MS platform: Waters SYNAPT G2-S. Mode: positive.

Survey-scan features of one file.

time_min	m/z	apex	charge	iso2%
22.17	795.7208	3.0e2	-	-
22.17	516.5344	2.9e2	-	-
22.17	208.1331	2.6e2	-	-
22.17	352.1004	2.5e2	-	-
22.22	239.1489	5.4e2	-	-
22.22	457.2658	4.1e2	-	-
22.22	215.1251	3.4e2	-	-
22.22	165.1388	3.0e2	-	-
22.22	454.2108	2.8e2	-	-
22.22	355.2163	2.6e2	-	-
22.22	224.0583	2.6e2	-	-
22.30	710.2118	6.7e2	-	-
22.30	198.9912	4.0e2	-	-
22.36	577.3673	5.3e2	-	-
22.36	445.2915	4.9e2	-	-
22.36	476.3059	4.5e2	-	-
22.36	837.7646	4.2e2	-	-
22.36	319.1157	3.4e2	-	-
22.36	541.2531	3.4e2	-	-
22.36	230.1414	3.0e2	-	-
22.36	516.5403	2.6e2	-	-
22.42	838.2399	5.2e2	-	-
22.42	324.3258	5.2e2	-	-
22.42	784.1450	4.1e2	-	-
22.42	388.2528	4.1e2	-	-
22.42	797.7373	4.1e2	-	-
22.42	347.3147	3.5e2	-	-
22.42	381.2481	3.4e2	-	-
22.42	849.4416	3.0e2	-	-
22.42	459.3048	2.5e2	-	-
22.50	708.1357	6.6e2	-	-
22.50	375.2175	5.5e2	-	-
22.50	838.7728	4.0e2	-	-
22.50	184.1810	3.8e2	-	-
22.50	213.2413	3.2e2	-	-
22.50	494.4012	2.9e2	-	-
22.56	723.5128	4.9e2	-	-
22.56	309.1899	3.9e2	-	-
22.56	825.7684	3.8e2	-	-
22.56	226.1435	3.8e2	-	-
22.56	236.2005	3.6e2	-	-
22.56	311.2679	3.5e2	-	-
22.56	477.2971	3.5e2	-	-
22.56	652.4089	3.4e2	-	-
22.56	158.1903	2.3e2	-	-
22.64	711.2061	5.6e2	-	-
22.64	689.1846	5.4e2	-	-
22.64	287.1259	4.4e2	-	-
22.64	761.3911	4.3e2	-	-
22.64	237.0789	3.9e2	-	-
22.64	251.0499	3.8e2	-	-
22.64	144.9281	3.5e2	-	-
22.64	241.2347	3.2e2	-	-
22.64	124.1122	2.3e2	-	-
22.70	763.2270	6.4e2	-	-
22.70	211.1812	4.1e2	-	-
22.70	209.0112	3.9e2	-	-
22.70	224.1630	3.8e2	-	-
22.70	810.7477	3.5e2	-	-
22.70	135.0799	3.3e2	-	-
22.70	335.3413	3.0e2	-	-
22.78	124.0869	1.1e3	-	-
22.78	297.2173	4.3e2	-	-
22.78	831.6805	4.2e2	-	-
22.78	828.2623	3.9e2	-	-
22.78	679.4322	3.5e2	-	-
22.78	261.1959	3.4e2	-	-
22.78	429.2951	3.1e2	-	-
22.83	271.1516	6.7e2	-	-
22.83	551.6375	4.4e2	-	-
22.83	836.7641	4.2e2	-	-
22.83	519.1364	3.9e2	-	-
22.83	357.2394	3.6e2	-	-
22.83	235.1798	3.3e2	-	-
22.83	694.1770	3.0e2	-	-
22.83	253.1426	2.5e2	-	-
22.89	585.2849	6.2e2	-	-
22.89	309.2208	5.8e2	-	-
22.89	504.1065	4.7e2	-	-
22.89	547.3562	4.3e2	-	-
22.89	370.3866	2.7e2	-	-
22.97	689.1996	9.3e2	-	-
22.97	274.1702	4.8e2	-	-
22.97	103.0754	4.6e2	-	-
22.97	731.1328	3.9e2	-	-
22.97	702.4124	3.8e2	-	-
22.97	291.9929	3.7e2	-	-
22.97	817.6660	3.6e2	-	-
22.97	102.9684	3.1e2	-	-
22.97	389.3968	2.8e2	-	-
22.97	469.3864	2.4e2	-	-
23.03	210.1572	6.7e2	-	-
23.03	250.1899	4.3e2	-	-
23.03	278.1073	3.8e2	-	-
23.03	849.4473	3.6e2	-	-
23.03	710.1923	3.3e2	-	-
23.03	523.5976	3.1e2	-	-
23.03	223.1804	2.8e2	-	-
23.11	158.0127	5.1e2	-	-
23.11	693.4530	3.5e2	-	-
23.11	210.1737	3.2e2	-	-
23.11	824.7733	3.2e2	-	-
23.11	431.0844	3.1e2	-	-
23.11	635.4103	3.1e2	-	-
23.17	381.1090	8.1e2	-	-
23.17	170.1294	6.0e2	-	-
23.17	326.9639	5.7e2	-	-
23.17	468.3872	5.6e2	-	-
23.17	816.6407	3.6e2	-	-
23.17	351.1392	3.3e2	-	-
23.17	285.2904	3.2e2	-	-
23.17	371.3253	2.7e2	-	-
23.17	307.1987	2.7e2	-	-
23.17	424.3619	2.6e2	-	-
23.25	125.0255	7.0e2	-	-
23.25	843.6809	6.1e2	-	-
23.25	348.1563	4.0e2	-	-
23.25	454.2111	3.3e2	-	-
23.25	803.6483	2.9e2	-	-
23.25	101.0079	2.8e2	-	-
23.25	298.0771	2.4e2	-	-
23.31	723.5065	6.1e2	-	-
23.31	483.2187	5.8e2	-	-
23.31	379.1931	5.0e2	-	-
23.31	794.7190	4.8e2	-	-
23.31	228.1008	4.2e2	-	-
23.31	539.1599	3.6e2	-	-
23.31	298.3468	3.0e2	-	-
23.31	552.6381	2.8e2	-	-
23.31	240.9873	2.7e2	-	-
23.37	701.4063	6.8e2	-	-
23.37	409.2710	5.3e2	-	-
23.37	324.9867	4.0e2	-	-
23.37	834.7529	3.7e2	-	-
23.37	459.3064	2.9e2	-	-
23.45	313.3194	4.3e2	-	-
23.45	405.2241	3.9e2	-	-
23.45	665.4587	3.9e2	-	-
23.45	359.2398	3.8e2	-	-
23.45	561.3690	2.8e2	-	-
23.45	311.2037	2.7e2	-	-
23.45	849.4331	2.4e2	-	-
23.50	430.0883	5.4e2	-	-
23.50	283.2633	3.2e2	-	-
23.50	655.3781	3.1e2	-	-
23.50	699.4020	2.5e2	-	-
23.58	838.2375	5.4e2	-	-
23.58	499.1482	4.8e2	-	-
23.58	608.3834	4.3e2	-	-
23.58	523.3020	3.5e2	-	-
23.58	379.1372	3.3e2	-	-
23.58	436.3562	3.2e2	-	-
23.64	439.1875	4.6e2	-	-
23.64	600.4652	4.4e2	-	-
23.64	345.1665	3.8e2	-	-
23.64	761.3855	3.6e2	-	-
23.64	262.1807	2.8e2	-	-
23.72	178.1452	1.1e3	-	-
23.72	315.1776	5.1e2	-	-
23.72	158.0129	4.9e2	-	-
23.72	591.3855	3.9e2	-	-
23.72	311.2677	3.6e2	-	-
23.72	223.0626	3.5e2	-	-
23.72	841.6601	3.1e2	-	-
23.72	319.1159	3.0e2	-	-
23.72	786.6096	2.3e2	-	-
23.78	162.0920	4.1e2	-	-
23.78	319.2827	3.8e2	-	-
23.78	149.0823	3.7e2	-	-
23.78	389.3959	3.5e2	-	-
23.78	233.1603	3.0e2	-	-
23.84	837.2263	8.6e2	-	-
23.84	342.0168	7.3e2	-	-
23.84	845.7045	4.8e2	-	-
23.84	459.2766	4.2e2	-	-
23.84	848.7639	4.0e2	-	-
23.84	388.2533	4.0e2	-	-
23.84	709.4447	3.5e2	-	-
23.84	153.0914	2.9e2	-	-
23.92	709.1326	6.3e2	-	-
23.92	409.2740	5.3e2	-	-
23.92	527.2444	4.1e2	-	-
23.92	837.7671	4.0e2	-	-
23.92	729.2227	3.0e2	-	-
23.98	614.1734	9.9e2	-	-
23.98	366.1599	4.8e2	-	-
23.98	665.4222	4.7e2	-	-
23.98	234.1868	4.2e2	-	-
23.98	309.1886	3.9e2	-	-
23.98	635.4108	3.2e2	-	-
23.98	788.6104	3.0e2	-	-
23.98	495.2655	2.4e2	-	-
24.06	711.2112	4.3e2	-	-
24.06	836.7550	3.5e2	-	-
24.06	367.1559	2.5e2	-	-
24.11	810.7462	5.3e2	-	-
24.11	632.1120	3.7e2	-	-
24.11	372.0655	2.5e2	-	-
24.11	843.6899	2.4e2	-	-
24.19	278.1068	5.6e2	-	-
